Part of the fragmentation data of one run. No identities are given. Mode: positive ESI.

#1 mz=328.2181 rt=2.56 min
59.0725[0.05]
70.0649[0.38]
72.0793[0.04]
117.0711[0.05]
169.1333[0.58]
197.1280[0.98]
211.1452[0.05]
229.1517[0.07]
231.1737[0.06]
328.2223[1.00]

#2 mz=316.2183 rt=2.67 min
86.0967[0.24]
132.1017[0.08]
157.1335[1.00]
185.1285[0.60]
316.2188[0.03]

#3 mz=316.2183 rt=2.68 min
44.0490[0.28]
69.0694[0.11]
86.0966[1.00]

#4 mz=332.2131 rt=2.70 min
86.0964[0.56]
132.1016[0.11]
157.1322[0.03]
173.1285[0.75]
201.1231[1.00]
219.1333[0.56]
229.1172[0.05]
314.2078[0.06]
332.2178[0.26]

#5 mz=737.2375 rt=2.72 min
60.0809[0.25]
127.0321[0.43]
185.0983[0.27]
186.1062[0.37]
233.0756[0.14]
433.1274[0.82]
516.1775[0.21]
559.1534[0.21]
634.1835[0.20]
693.2576[1.00]

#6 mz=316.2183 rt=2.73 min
86.0965[0.43]
132.1016[0.13]
157.1331[0.69]
185.1283[1.00]
203.1380[0.16]
316.2224[0.09]

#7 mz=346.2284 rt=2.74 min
86.0965[0.14]
132.1017[0.05]
142.1225[0.03]
162.1125[0.04]
187.1441[0.60]
215.1389[1.00]
233.1495[0.24]
328.2227[0.10]

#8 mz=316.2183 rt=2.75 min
86.0966[0.37]
132.1018[0.14]
157.1331[0.75]
185.1280[1.00]
203.1390[0.11]
316.2212[0.08]

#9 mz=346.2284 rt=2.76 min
86.0966[0.10]
132.1018[0.04]
187.1441[0.62]
197.1282[0.04]
215.1388[1.00]
233.1497[0.26]
328.2201[0.08]
346.2334[0.20]

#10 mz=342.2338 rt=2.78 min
70.0651[0.13]
86.0970[0.04]
183.1488[0.10]
211.1444[0.16]
229.1551[1.00]

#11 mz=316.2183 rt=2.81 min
86.0964[0.33]
132.1017[0.09]
157.1333[0.81]
185.1281[1.00]
203.1386[0.11]
245.1841[0.05]
316.2223[0.08]

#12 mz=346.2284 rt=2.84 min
86.0963[0.24]
132.1017[0.08]
187.1446[0.54]
197.1281[0.04]
201.1225[0.05]
215.1378[1.00]
233.1496[0.34]
310.2123[0.06]
328.2235[0.15]
346.2322[0.23]

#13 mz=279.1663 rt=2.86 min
86.0965[0.12]
120.0810[1.00]
132.1016[0.06]
233.1640[0.04]
279.1704[0.26]

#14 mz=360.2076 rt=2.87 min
86.0964[0.21]
132.1008[0.09]
171.1479[0.05]
176.0918[0.09]
185.1267[0.06]
201.1234[1.00]
213.1579[0.09]
229.1179[0.84]
342.2014[0.08]
360.2125[0.07]

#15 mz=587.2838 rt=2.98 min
173.0918[0.05]
191.1010[0.03]
285.1445[0.18]
303.1548[0.27]
397.1938[0.01]
475.2390[0.31]
476.2404[0.01]
569.2812[0.10]
570.2866[0.01]
587.2917[1.00]

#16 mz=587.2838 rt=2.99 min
114.0540[0.08]
131.0815[0.15]
173.0918[0.71]
191.1027[0.38]
285.1444[1.00]
303.1550[0.61]
475.2377[0.11]
569.2811[0.11]
587.2916[0.04]

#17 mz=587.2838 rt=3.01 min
131.0813[0.03]
173.0915[0.05]
191.1012[0.04]
285.1431[0.18]
303.1550[0.27]
354.2016[0.01]
397.1939[0.01]
475.2392[0.29]
569.2803[0.09]
587.2915[1.00]

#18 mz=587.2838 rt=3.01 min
131.0819[0.14]
173.0918[0.73]
191.1024[0.36]
285.1442[1.00]
286.1491[0.07]
303.1558[0.47]
397.1930[0.04]
475.2376[0.13]
569.2796[0.09]
587.2891[0.07]

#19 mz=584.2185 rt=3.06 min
185.0981[0.39]
186.1057[1.00]
230.0947[0.10]
522.2256[0.12]
540.2360[0.42]
541.2357[0.04]
584.2264[0.16]

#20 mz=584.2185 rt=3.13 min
186.1066[0.11]
230.0967[0.03]
231.0963[0.01]
350.2076[0.01]
351.1789[0.01]
522.2207[0.01]
540.2361[0.13]
566.1924[0.01]
584.2271[1.00]

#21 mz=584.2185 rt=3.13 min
185.0988[0.48]
186.1063[1.00]
230.0956[0.07]
522.2259[0.22]
540.2371[0.40]
584.2267[0.15]

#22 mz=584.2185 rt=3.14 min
60.0811[0.06]
126.0249[0.04]
127.0322[0.10]
185.0984[1.00]
186.1060[0.41]
417.1456[0.03]

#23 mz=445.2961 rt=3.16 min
72.0802[0.15]
197.1272[0.11]
215.1391[0.16]
231.1701[0.83]
232.1745[0.05]
296.1957[0.58]
314.2065[0.11]
332.2161[0.05]
427.2899[0.08]
445.3006[1.00]

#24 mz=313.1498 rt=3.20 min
120.0808[1.00]
166.0859[0.17]

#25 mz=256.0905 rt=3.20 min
155.0681[0.04]
164.1043[0.05]
181.0753[0.09]
183.0875[0.06]
209.0961[0.04]
210.0757[0.05]
210.1096[0.38]
237.0996[0.09]
238.1049[1.00]
240.0288[0.04]

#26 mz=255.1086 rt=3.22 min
209.1071[0.52]
237.1026[1.00]
255.1125[0.26]

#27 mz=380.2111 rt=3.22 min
163.0354[0.11]
187.1444[0.22]
215.1367[0.15]
221.1279[0.48]
233.1501[0.17]
249.1226[1.00]
281.1483[0.16]
344.0392[0.21]
362.2079[0.18]
380.2160[0.71]

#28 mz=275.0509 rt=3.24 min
191.0697[0.14]
201.0538[0.06]
203.0688[0.04]
219.0647[0.43]
229.0488[0.14]
231.0647[0.14]
234.1115[0.04]
247.0596[0.38]
257.0435[0.32]
275.0543[1.00]

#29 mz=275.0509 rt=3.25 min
69.0342[0.08]
191.0710[0.41]
201.0544[0.12]
203.0722[0.10]
213.0548[0.06]
219.0655[1.00]
229.0500[0.22]
231.0656[0.34]
247.0599[0.81]
257.0442[0.67]

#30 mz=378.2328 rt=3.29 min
72.0798[0.03]
86.0965[0.18]
166.0850[0.04]
185.1647[0.52]
213.1598[1.00]
233.1654[0.04]
261.1596[0.03]
265.1546[0.04]
378.2382[0.13]

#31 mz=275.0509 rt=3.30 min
69.0339[0.11]
191.0712[0.15]
201.0544[0.09]
219.0631[0.56]
229.0494[0.17]
231.0637[0.19]
234.1121[0.06]
247.0595[0.40]
257.0436[0.38]
275.0545[1.00]

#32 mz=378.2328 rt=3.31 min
72.0809[0.04]
86.0968[0.17]
166.0857[0.06]
185.1646[0.67]
213.1597[1.00]
233.1643[0.10]
261.1592[0.11]
265.1532[0.05]
378.2367[0.18]

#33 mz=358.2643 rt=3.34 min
86.0961[0.28]
199.1807[0.88]
227.1750[1.00]
245.1842[0.07]
358.2685[0.12]

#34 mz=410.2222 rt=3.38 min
72.0805[0.12]
114.0913[0.07]
136.0758[0.35]
159.1132[0.83]
165.0545[0.47]
182.0813[0.64]
186.2235[0.06]
187.1064[0.11]
207.1015[0.12]
224.1281[1.00]

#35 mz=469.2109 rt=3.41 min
130.0492[0.13]
147.0764[1.00]
323.1480[0.14]

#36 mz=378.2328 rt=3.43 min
72.0791[0.09]
86.0963[0.13]
166.0852[0.08]
185.1639[0.55]
213.1593[1.00]
219.1482[0.09]
247.1436[0.19]
261.1602[0.08]
279.1709[0.06]
378.2377[0.13]

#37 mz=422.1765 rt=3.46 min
192.0641[1.00]
353.1116[0.50]
354.1188[0.10]

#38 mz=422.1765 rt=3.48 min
192.0644[0.28]
353.1115[0.13]
354.1195[0.02]
422.1824[1.00]

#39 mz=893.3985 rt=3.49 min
285.1427[0.03]
307.1258[0.46]
325.1359[0.06]
479.2079[0.04]
497.2214[0.04]
591.2623[0.49]
592.2615[0.04]
609.2731[0.86]
610.2783[0.03]
893.4109[1.00]

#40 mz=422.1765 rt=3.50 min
191.0568[0.03]
192.0644[1.00]
353.1118[0.49]
354.1191[0.07]

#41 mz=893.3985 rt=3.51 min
307.1263[0.49]
325.1358[0.08]
419.1803[0.03]
479.2094[0.04]
497.2201[0.04]
591.2623[0.57]
592.2661[0.03]
609.2737[0.94]
610.2766[0.06]
893.4109[1.00]

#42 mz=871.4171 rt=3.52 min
173.0926[0.10]
285.1450[0.46]
303.1541[0.09]
457.2286[0.13]
475.2396[0.13]
569.2809[0.54]
587.2930[0.37]
759.3757[0.98]
853.4160[0.42]
871.4272[1.00]

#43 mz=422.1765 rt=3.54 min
191.0563[0.02]
192.0643[0.28]
205.0719[0.01]
219.1489[0.01]
247.1443[0.03]
353.1112[0.12]
354.1183[0.02]
422.1823[1.00]

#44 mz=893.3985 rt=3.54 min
245.1146[0.04]
307.1261[0.48]
325.1352[0.05]
419.1774[0.04]
479.2152[0.03]
591.2637[0.46]
592.2672[0.05]
609.2715[0.76]
610.2737[0.05]
893.4084[1.00]

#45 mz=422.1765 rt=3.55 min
191.0562[0.02]
192.0645[0.26]
193.0676[0.01]
219.1494[0.02]
247.1434[0.03]
352.1049[0.01]
353.1110[0.13]
354.1191[0.02]
386.1610[0.01]
422.1818[1.00]

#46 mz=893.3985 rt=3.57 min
178.0431[0.04]
307.1259[0.41]
325.1377[0.05]
375.1896[0.05]
437.1876[0.04]
497.2186[0.04]
591.2587[0.39]
609.2722[0.70]
610.2740[0.07]
893.4075[1.00]

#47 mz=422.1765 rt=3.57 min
109.0640[0.02]
191.0558[0.03]
192.0647[0.33]
205.0721[0.01]
219.1516[0.01]
247.1428[0.01]
352.0987[0.01]
353.1109[0.15]
354.1185[0.04]
422.1820[1.00]

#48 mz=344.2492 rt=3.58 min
86.0963[0.30]
132.1011[0.10]
185.1641[0.58]
186.1652[0.03]
199.1803[0.12]
213.1592[1.00]
227.1752[0.17]
231.1695[0.11]
245.1851[0.09]
344.2522[0.15]

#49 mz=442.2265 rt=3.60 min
86.0967[0.18]
91.0531[0.07]
120.0817[0.70]
136.0756[1.00]
182.0784[0.09]
249.1594[0.20]
278.1377[0.07]
283.1436[0.60]
295.1635[0.13]
337.1186[0.06]

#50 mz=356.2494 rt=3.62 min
70.0645[0.03]
72.0790[0.04]
160.1348[0.07]
169.1322[0.12]
197.1280[0.19]
257.1857[0.63]
356.2547[1.00]

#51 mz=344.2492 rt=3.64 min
86.0960[0.50]
90.0536[0.08]
132.1035[0.13]
149.0587[0.05]
185.1643[0.33]
199.1789[0.85]
213.1585[0.24]
227.1738[1.00]
228.1785[0.04]
231.1725[0.13]

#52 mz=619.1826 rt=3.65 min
232.0947[0.09]
234.1118[0.15]
368.0778[0.15]
369.0833[0.35]
370.0810[0.08]
495.1402[0.09]
526.1469[0.17]
544.1595[1.00]
583.1749[0.12]
601.1822[0.66]

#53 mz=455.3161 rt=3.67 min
86.0964[0.10]
183.1519[0.04]
211.1447[0.11]
229.1546[0.11]
245.1852[0.04]
296.2273[0.04]
324.2284[0.05]
340.2607[0.08]
342.2386[0.07]
455.3212[1.00]

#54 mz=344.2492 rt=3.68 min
86.0965[0.42]
149.0610[0.09]
184.0892[0.06]
185.1639[0.22]
199.1791[1.00]
213.1582[0.16]
227.1756[0.81]
231.1693[0.19]
245.1855[0.06]
344.2516[0.28]

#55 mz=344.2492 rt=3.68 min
44.0486[0.04]
86.0964[1.00]
90.0541[0.03]
114.0914[0.03]
132.1012[0.03]
149.0591[0.05]
185.1655[0.08]
199.1808[0.29]
227.1717[0.06]
231.1696[0.14]

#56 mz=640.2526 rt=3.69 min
213.1023[0.10]
440.1709[1.00]
441.1721[0.05]
458.1802[0.11]
622.2494[0.25]
640.2605[0.28]

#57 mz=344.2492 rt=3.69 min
86.0962[0.58]
90.0537[0.06]
132.1014[0.09]
149.0590[0.05]
185.1640[0.21]
199.1801[1.00]
213.1578[0.22]
227.1748[0.74]
231.1693[0.27]
344.2481[0.11]

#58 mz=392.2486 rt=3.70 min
41.0373[0.05]
86.0964[0.27]
199.1812[0.78]
204.0832[0.05]
227.0783[0.06]
227.1757[1.00]
233.1647[0.33]
261.1594[0.37]
329.0003[0.06]
375.1022[0.05]

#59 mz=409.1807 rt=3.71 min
132.0813[0.15]
166.0856[0.04]
186.2203[0.25]
187.0841[0.11]
187.2251[0.07]
188.2288[0.03]
209.1255[0.03]
216.1110[0.22]
244.1068[1.00]
373.1262[0.07]

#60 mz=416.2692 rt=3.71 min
86.0961[0.06]
148.0602[0.08]
190.1064[1.00]
199.1797[0.36]
227.1750[0.30]
303.1875[0.11]
379.9991[0.14]
380.9890[0.09]
416.2754[0.23]

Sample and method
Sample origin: Penicillium atrosanguineum
Acquired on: 6545 Q-TOF LC/MS
Preparation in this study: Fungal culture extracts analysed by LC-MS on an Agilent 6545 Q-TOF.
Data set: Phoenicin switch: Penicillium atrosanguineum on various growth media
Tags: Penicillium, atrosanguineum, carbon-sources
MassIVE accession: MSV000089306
